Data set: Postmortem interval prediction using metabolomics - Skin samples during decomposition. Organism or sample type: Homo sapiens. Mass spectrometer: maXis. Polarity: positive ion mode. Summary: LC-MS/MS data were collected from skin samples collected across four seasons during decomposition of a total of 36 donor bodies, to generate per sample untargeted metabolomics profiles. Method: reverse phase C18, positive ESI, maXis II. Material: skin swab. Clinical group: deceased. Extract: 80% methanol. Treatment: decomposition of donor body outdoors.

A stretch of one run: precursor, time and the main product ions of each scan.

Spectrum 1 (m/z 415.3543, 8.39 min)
99.0821 42
107.0858 67
121.0984 66
163.0959 59
175.1144 46
175.1582 55
184.1155 42
189.0085 63
189.1291 47
193.1214 78
201.1210 39
205.1908 38
213.1709 52
227.1808 54
289.2554 70
301.1364 56
313.2930 52
317.3075 52
356.3012 54
367.0817 46
377.3101 43
379.3301 53
397.3447 65
413.1997 96
413.2568 674
413.3343 106
413.3873 55
415.3510 999

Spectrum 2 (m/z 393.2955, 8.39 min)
93.0623 24
121.0314 16
145.1029 24
148.9685 21
149.0212 313
150.0231 29
151.0925 17
152.1059 25
159.1148 17
161.1244 14
166.9962 31
167.0326 192
168.0063 14
168.0315 28
174.0769 14
193.1554 22
195.1130 14
221.1973 22
223.0633 21
279.1589 54
280.1617 18
281.1344 19
281.1655 40
375.2090 18
391.2378 17
391.2791 16
391.4099 30
393.2949 999

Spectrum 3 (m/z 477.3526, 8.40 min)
91.0551 59
125.0961 24
138.1349 75
161.0948 71
196.1137 84
197.0069 58
205.1614 51
257.1394 36
268.1476 33
328.2892 49
334.2856 48
364.2983 62
378.3093 45
393.2970 48
421.2991 53
458.3512 45
459.3648 40
462.3523 41
470.7705 17
470.9467 29
475.3123 41
475.3812 81
477.3533 999

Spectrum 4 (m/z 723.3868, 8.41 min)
105.0369 138
117.0957 157
132.1107 130
167.0682 183
197.0815 141
233.1519 178
233.1850 170
252.0498 154
299.2546 128
301.1628 151
321.1128 133
337.0989 837
337.1310 128
355.2276 157
365.1962 144
397.3715 287
413.2686 234
465.1654 138
482.0740 173
555.1985 183
567.4782 186
598.4257 154
621.3358 154
665.3005 146
667.3256 149
690.5109 154
721.5231 167
723.3787 999

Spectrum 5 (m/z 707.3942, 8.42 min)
110.1071 23
115.0731 40
117.0924 25
203.1501 27
207.1020 24
233.0809 26
233.1763 60
283.2474 23
296.0087 26
298.0284 25
337.0964 52
338.1069 22
365.1345 76
377.1900 39
505.3108 28
521.1892 28
577.2570 69
580.2597 25
580.2986 24
606.3245 23
633.2999 23
651.3271 60
653.3455 28
704.4998 26
705.4323 25
705.4818 40
705.5584 29
707.3950 999

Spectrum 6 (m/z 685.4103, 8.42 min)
179.0335 257
221.0066 215
223.0258 266
225.0411 270
249.0054 358
250.9414 174
251.0146 572
266.9980 321
294.9749 270
295.0125 423
297.0245 999
313.0245 247
315.0344 754
369.0320 172
369.0751 215
425.1480 292
427.1517 321
481.1880 180
483.2081 219
483.2398 219
509.2839 270
543.4566 194
545.4554 507
555.2698 182
557.2733 182
613.3240 190
613.3376 261
613.3758 386

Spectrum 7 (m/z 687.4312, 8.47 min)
196.0326 174
223.0198 308
235.1291 164
249.0070 196
251.0148 308
269.0289 272
279.0136 170
297.0227 999
298.0300 208
313.9994 164
315.0378 406
316.0402 189
369.0724 185
383.2080 393
427.1254 166
427.1616 259
429.2562 164
481.1976 283
483.2225 380
497.3390 164
537.2648 189
545.4615 750
546.4658 617
613.3616 210
613.3866 295
685.4025 166
685.4745 223
685.5236 240

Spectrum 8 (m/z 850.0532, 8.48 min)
147.1294 90
151.1176 93
158.0767 75
175.1421 85
197.1364 115
218.0926 91
245.9375 116
257.1330 93
273.2139 76
295.1606 85
319.9128 163
327.1800 81
332.9832 84
429.9136 93
473.3239 88
506.1838 82
547.4744 242
563.9576 82
605.4468 82
675.9718 76
807.9349 384
808.0094 999
808.9763 190
809.0608 79
847.4677 105
847.5633 106
847.6372 137
850.0490 303

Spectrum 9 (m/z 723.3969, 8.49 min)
125.0626 68
160.1373 67
189.1221 68
189.1649 57
203.1401 72
232.1435 57
283.1192 58
283.1811 66
312.2079 89
317.1328 75
329.2694 74
407.2917 69
437.2085 62
463.3817 62
493.2637 94
511.8950 65
566.3408 88
570.3452 79
573.4383 78
611.1642 74
621.2798 60
651.3599 62
667.3212 99
708.4655 58
720.4803 65
721.3970 255
721.4816 70
723.4040 999

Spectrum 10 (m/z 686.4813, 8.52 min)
147.1141 120
153.0992 129
183.1735 127
188.1439 142
251.0179 198
269.0304 127
275.0272 125
297.0228 642
299.0284 129
306.2645 122
315.0380 438
317.1110 144
341.2999 144
371.0898 135
423.1240 125
427.1557 133
483.2256 378
545.3828 125
545.4483 999
546.4226 239
546.4537 329
547.4240 146
613.2221 178
613.3192 183
613.3577 183
683.3960 168
683.4976 138
686.4756 168

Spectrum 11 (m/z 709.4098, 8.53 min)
105.0760 37
164.0018 42
186.0878 38
199.1370 35
240.2002 38
337.0847 32
365.0856 34
365.1315 115
366.1345 55
395.1013 33
417.2986 31
434.3172 35
457.3338 36
468.3859 39
507.6977 33
537.3510 30
565.4627 32
569.4685 68
571.4705 65
572.4987 35
653.3155 39
653.3378 34
653.3829 31
706.4968 111
707.3931 109
707.4883 40
707.5302 35
709.4102 999

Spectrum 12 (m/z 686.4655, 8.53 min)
95.0875 153
98.0916 153
115.0736 141
179.0267 273
191.1828 198
208.1128 148
230.2120 144
240.9969 153
241.0416 193
251.0101 221
263.2183 144
279.0178 257
283.2675 167
290.1291 155
297.0175 893
298.0151 191
309.2665 181
315.0385 658
382.2457 191
483.2048 273
483.2366 285
545.3978 200
545.4467 999
546.4624 229
547.4683 141
557.2758 196
613.3645 339
686.4609 330

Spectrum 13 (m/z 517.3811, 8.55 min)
93.0724 955
150.1125 651
163.0482 579
165.0000 492
166.0804 666
177.1109 738
179.1160 999
189.1282 666
193.1223 854
235.1219 738
235.1397 753
235.1729 912
249.1043 564
261.0941 709
261.1577 376
263.1611 753
299.0625 391
333.9661 275
420.2945 564
477.1750 681
500.4614 608
514.3808 521
515.1260 347
515.1580 753
515.2422 579
515.3599 449
515.4020 695
515.4572 492

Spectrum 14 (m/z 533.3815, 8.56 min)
109.0822 692
121.0780 472
141.0953 439
149.0833 768
175.0958 395
199.1695 582
227.1994 648
239.0916 286
256.2683 845
260.1282 395
260.2438 615
273.2672 373
276.1635 318
277.1927 428
279.1851 746
304.1462 406
362.3411 351
411.3459 253
424.7268 834
432.3898 351
434.3147 384
438.4180 209
513.4561 450
514.4510 384
516.4846 362
517.4178 450
531.3896 878
531.4207 999

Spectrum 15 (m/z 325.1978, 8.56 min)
81.0723 621
87.0930 621
117.0898 757
156.9780 999
177.0938 530
265.2497 454
269.1039 605
269.1359 545
307.1847 575
323.1503 439
323.2994 484

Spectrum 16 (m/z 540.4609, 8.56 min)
95.0843 285
112.0739 219
122.0953 227
138.0902 241
141.1241 232
156.0919 178
158.0843 178
175.1510 214
217.1194 303
217.1930 192
231.1295 183
255.2321 281
282.1630 223
282.2603 210
283.2744 210
313.2743 388
369.3348 259
384.3149 174
398.2924 250
399.4144 294
473.3479 187
493.3732 210
521.3682 174
522.4592 241
524.4609 192
526.0126 223
538.4137 531
540.4547 999

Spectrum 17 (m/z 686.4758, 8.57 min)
97.1039 212
126.0588 141
181.0838 144
195.1379 146
241.1466 177
252.2160 132
262.2545 138
272.1562 182
286.2220 149
299.0303 171
304.2901 152
316.1943 190
335.2306 132
378.3066 144
387.1959 141
411.3643 132
421.3244 132
426.1301 146
429.2814 166
441.2354 138
495.3925 141
545.4402 999
614.2567 196
683.2604 174
683.4762 157
684.4667 132
684.5054 132
686.4698 199

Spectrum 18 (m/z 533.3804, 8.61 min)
112.1203 17
140.1091 28
149.0497 24
165.1364 21
191.1057 19
193.1204 32
218.1589 27
225.1171 21
232.1792 23
235.1160 19
238.2240 17
251.1619 23
273.1106 24
277.1205 23
278.2075 25
371.0148 20
417.2856 22
428.3455 15
435.3390 21
480.3576 19
495.3463 12
513.4383 19
518.4000 17
530.3629 15
530.3972 23
531.2606 29
531.3936 30
533.3793 999

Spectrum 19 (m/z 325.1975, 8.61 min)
99.9961 80
191.1339 80
193.0686 128
269.1299 82
283.2133 109
325.1975 999

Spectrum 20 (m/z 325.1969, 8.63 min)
175.1503 276
205.1665 467
223.0735 266
223.1389 999
263.9550 457
267.1486 532

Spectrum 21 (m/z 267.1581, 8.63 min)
211.1167 142
267.1555 999

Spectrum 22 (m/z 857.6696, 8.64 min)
97.0674 40
117.0760 43
159.1206 34
169.1017 37
178.1219 42
202.1191 34
208.1820 37
247.2433 35
263.2336 35
265.1213 47
290.0183 47
291.0126 44
355.0320 40
429.3666 59
430.3331 64
430.3875 81
431.3927 39
433.3343 39
434.3246 47
515.4081 39
601.4311 35
696.6084 40
779.4858 36
840.8387 37
854.5544 59
855.5757 39
855.6177 35
857.6741 999

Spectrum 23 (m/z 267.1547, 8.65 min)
265.1426 999

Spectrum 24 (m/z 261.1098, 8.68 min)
181.1527 807
184.1024 845
216.1492 999

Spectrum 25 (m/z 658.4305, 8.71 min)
95.0885 314
120.9685 442
163.9956 321
190.9241 392
205.0882 300
217.1469 371
227.1313 321
229.1406 328
239.2317 371
252.2284 321
257.2026 528
301.2505 321
304.2038 335
343.1962 364
377.1671 328
387.1034 350
403.2357 400
412.3771 407
434.2315 343
495.4492 735
496.4424 671
517.4222 392
518.4166 999
521.4233 321
525.3761 457
616.4092 343
655.4097 792
656.4622 407

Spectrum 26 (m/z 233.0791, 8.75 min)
99.8642 70
233.0763 999

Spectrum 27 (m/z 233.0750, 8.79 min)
232.1991 135
232.9886 126
233.0821 999
233.1184 156

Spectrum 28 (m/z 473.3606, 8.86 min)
137.1374 184
182.1048 177
191.1075 342
195.1410 169
205.1578 184
239.1708 127
247.1657 223
261.1600 211
265.2866 184
275.2172 227
393.3583 131
409.2845 123
411.3574 292
413.3726 192
429.3632 922
430.3737 357
431.3824 361
432.3469 177
432.5059 92
448.3590 273
471.3605 150
471.3922 142
473.3549 999

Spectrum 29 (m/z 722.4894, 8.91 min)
251.0300 58
307.1081 51
327.0303 41
327.0742 193
383.1425 250
384.1393 42
439.1423 114
439.2020 510
440.2113 123
441.2076 53
495.2590 454
496.2634 150
551.3293 588
552.3220 109
553.3182 46
607.3050 53
607.3914 249
608.3733 145
663.3055 67
663.4529 999
664.3231 53
664.4518 538
665.4569 111
685.4292 428

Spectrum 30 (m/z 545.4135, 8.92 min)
165.1282 140
176.1385 168
197.1038 99
207.1723 90
261.1493 999
262.1713 164
263.1679 180
265.1732 152
302.2620 109
303.1746 99
305.2377 155
361.2514 96
389.2736 202
403.3573 93
404.4886 127
448.2942 50
468.3815 180
529.4637 84
530.4684 84
539.0461 74
543.4089 208
543.4615 112
545.4108 769

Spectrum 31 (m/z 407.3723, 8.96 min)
95.0834 200
105.0632 172
111.1154 266
119.0821 210
121.0952 165
123.0479 196
123.1033 165
137.1294 186
145.1075 207
147.1083 186
161.1375 386
163.1217 231
179.1830 140
189.1155 175
191.1905 196
201.1613 154
203.1771 999
204.1824 431
217.1983 410
241.1898 137
269.1839 280
272.2384 221
309.2515 203
311.2676 147
323.2839 126
371.3365 179
389.3676 203
405.4199 231

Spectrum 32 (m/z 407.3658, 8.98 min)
109.1009 279
121.0869 219
121.1012 330
125.1229 159
161.1326 163
162.1345 159
172.1165 211
175.1509 470
185.1226 227
190.1509 334
196.1159 187
199.1383 203
203.1786 740
217.1736 267
217.2004 290
218.2017 271
229.2104 251
235.1440 223
237.2205 211
256.2388 195
257.2245 151
259.2080 179
269.2073 175
330.3049 167
349.3564 255
389.3696 195
405.3964 151
407.3624 999

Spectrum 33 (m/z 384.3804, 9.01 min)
97.0591 138
123.0858 149
167.1810 81
338.3372 71
366.3735 117
367.3446 109
380.8094 62
384.3762 999

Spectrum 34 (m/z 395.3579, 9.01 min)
92.0571 91
95.0764 111
97.1103 135
109.0687 93
123.1178 250
133.0604 127
133.0945 91
187.1449 324
189.1709 118
197.1213 89
199.1096 93
209.1183 86
211.1077 187
211.1460 93
236.2421 171
241.1665 84
253.1464 144
255.1884 99
267.1707 146
268.1285 99
268.1492 91
268.1815 425
269.1847 212
276.2859 101
309.2191 108
393.2220 255
393.2758 492
393.3157 999

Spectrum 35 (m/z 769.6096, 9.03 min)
158.1312 21
162.0976 21
184.0656 18
199.1530 16
218.1445 16
229.0100 20
233.0750 16
259.1711 16
283.2658 20
302.1743 19
303.1372 21
304.7298 16
337.0967 17
337.2646 17
352.2286 21
389.4263 17
443.3296 17
487.2706 16
488.3985 15
513.3696 31
563.4239 19
715.5632 19
765.5652 20
766.5263 32
766.5762 66
767.4823 16
767.5576 67
769.6077 999

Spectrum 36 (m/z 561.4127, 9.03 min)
154.0190 403
167.0876 331
171.1114 260
215.0752 194
217.1925 178
225.1298 199
234.1423 178
245.1720 194
251.1184 194
277.1343 219
307.2206 194
317.2806 158
325.2064 209
326.1859 387
385.3291 133
421.3536 285
424.8349 183
430.3392 194
435.3680 173
446.8299 107
541.4073 240
544.4620 178
545.3770 127
558.2922 347
559.3543 326
559.4000 189
559.5089 377
561.4166 999

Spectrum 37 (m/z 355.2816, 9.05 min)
263.0877 83
332.3086 102
355.2798 999

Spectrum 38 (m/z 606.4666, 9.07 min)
103.0589 107
125.0882 113
138.0915 80
140.0725 108
173.1547 69
197.0747 102
249.1741 90
260.2353 69
269.2718 112
277.1580 75
279.2179 103
283.2759 90
307.2498 90
311.2490 97
347.2378 90
348.2506 71
365.1140 74
365.1514 162
372.2577 87
381.3521 69
396.3812 98
438.3721 72
536.3665 74
587.4624 77
603.5093 93
604.4178 74
604.5302 97
606.4597 999

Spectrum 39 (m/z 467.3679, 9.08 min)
89.0596 115
177.0977 121
205.1809 219
228.1603 103
393.3522 174
409.3823 68
410.3460 77
447.3174 124
448.3619 83
463.8165 53
465.3307 59
465.8613 56
467.3719 999

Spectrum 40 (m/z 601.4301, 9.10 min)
102.1264 95
145.1027 76
165.1313 84
175.0932 151
213.1146 79
215.1777 87
253.2055 81
254.2586 74
257.2352 76
271.2321 79
281.1313 102
283.1522 87
283.2563 209
284.2667 82
309.1943 72
317.1688 999
318.1696 487
319.2467 107
337.0949 85
365.1248 187
402.2912 110
425.3404 71
437.3332 82
441.3245 77
598.3868 76
598.4400 115
599.4229 237
599.4608 143

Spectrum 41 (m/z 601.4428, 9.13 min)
95.0427 46
170.1099 58
191.1772 48
199.0898 99
203.1748 49
252.2709 93
256.2420 60
283.2533 72
287.2701 54
315.1571 60
315.2603 58
316.1694 59
317.1744 999
318.1701 252
319.1234 73
342.1965 49
345.2102 87
365.0728 59
365.1411 94
415.3346 71
424.3653 58
431.2539 53
580.4926 54
583.3372 54
598.0583 57
598.4484 82
599.4330 66
601.4480 462

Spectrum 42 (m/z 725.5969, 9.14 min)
99.1187 28
165.0752 27
194.1852 47
201.1597 35
223.1415 30
236.1483 40
262.2528 34
290.2012 27
299.2618 26
317.1342 41
405.2769 25
453.3301 26
469.3330 26
495.2511 44
498.9207 34
546.5268 33
547.4664 31
585.4853 31
664.4437 43
685.4374 45
708.4844 29
708.5798 26
709.5710 34
722.5288 46
723.4025 56
723.5435 64
723.5914 44
725.5895 999

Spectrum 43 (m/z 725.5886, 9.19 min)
105.0664 15
123.1169 17
211.1021 16
250.2515 19
262.2522 307
263.2047 17
263.2572 70
278.2208 26
280.2555 52
284.2888 18
528.4860 18
530.4571 17
546.4253 17
546.5060 99
547.5322 45
552.3356 19
564.5384 25
565.5493 19
585.4806 29
663.4528 22
685.4100 27
708.4415 22
708.5773 172
709.5709 71
709.6284 26
723.4639 22
723.5630 60
725.5872 999

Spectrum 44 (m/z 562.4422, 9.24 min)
109.0930 60
165.0921 46
173.0159 52
175.1213 39
187.1307 36
192.1477 43
193.1350 54
208.1358 34
225.2271 53
243.0266 31
257.2224 31
271.1767 36
275.1663 68
276.1769 92
277.2660 51
279.1863 45
280.2458 36
295.1640 45
298.3450 47
320.1829 36
320.2204 145
322.2245 45
366.3596 31
431.3538 45
559.3567 36
559.4155 55
560.4305 117
562.4370 999

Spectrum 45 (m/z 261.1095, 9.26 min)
119.0770 68
180.0458 74
209.1301 35
259.1591 67
261.1124 999

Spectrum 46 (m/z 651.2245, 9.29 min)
95.0854 103
106.0475 114
137.1259 66
145.0413 51
169.1606 46
193.1945 64
211.0992 49
233.2263 104
251.2368 230
280.2732 304
308.2579 999
326.2649 206
330.2666 124
330.2985 48
337.1069 507
338.1062 57
395.2804 155
409.3372 74
413.3040 303
431.2996 72
509.4568 53
550.4342 72
550.4849 179
637.3817 47
637.4687 97
637.5161 465
649.4673 142
649.5426 332

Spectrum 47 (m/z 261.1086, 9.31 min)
260.0201 56
261.0666 220
261.1093 999
261.4397 43

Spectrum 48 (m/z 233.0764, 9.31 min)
151.8151 999

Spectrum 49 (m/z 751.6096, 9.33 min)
95.0908 39
109.0995 23
159.1067 17
214.1670 16
234.1768 16
273.1482 17
284.2661 26
291.1882 18
318.2382 32
325.1585 16
327.3620 22
336.3202 27
376.3036 18
416.2673 19
425.3517 20
439.2019 18
441.3314 24
453.8502 18
469.3528 24
503.1982 17
531.3651 23
567.4547 29
712.0005 25
734.6309 17
737.4919 16
748.5011 17
749.5794 32
751.6067 999

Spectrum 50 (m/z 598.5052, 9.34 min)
111.0830 59
111.1204 64
124.1171 61
139.1138 61
187.1415 59
191.1626 68
233.2273 65
237.2029 83
237.2280 172
251.2310 76
278.2416 65
312.2084 93
312.2535 990
313.2564 183
314.2609 93
326.2690 999
327.2613 262
330.2640 379
331.2677 109
344.2827 445
345.2659 142
459.2703 67
523.4875 80
580.4923 72
596.3693 61
596.4860 108
596.5950 61
598.5038 211

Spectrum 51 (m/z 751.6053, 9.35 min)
117.0963 16
184.2051 16
203.1026 22
211.1997 19
261.1072 24
278.2210 19
281.2361 19
283.2635 29
291.1910 20
297.1542 17
311.1742 17
323.2808 15
410.3712 18
411.3515 17
412.3551 15
415.2794 19
419.1064 17
443.2791 17
457.3352 16
467.3109 20
470.2767 18
543.9376 17
593.4614 24
625.1457 20
721.9047 18
749.5441 15
749.6614 15
751.6013 999
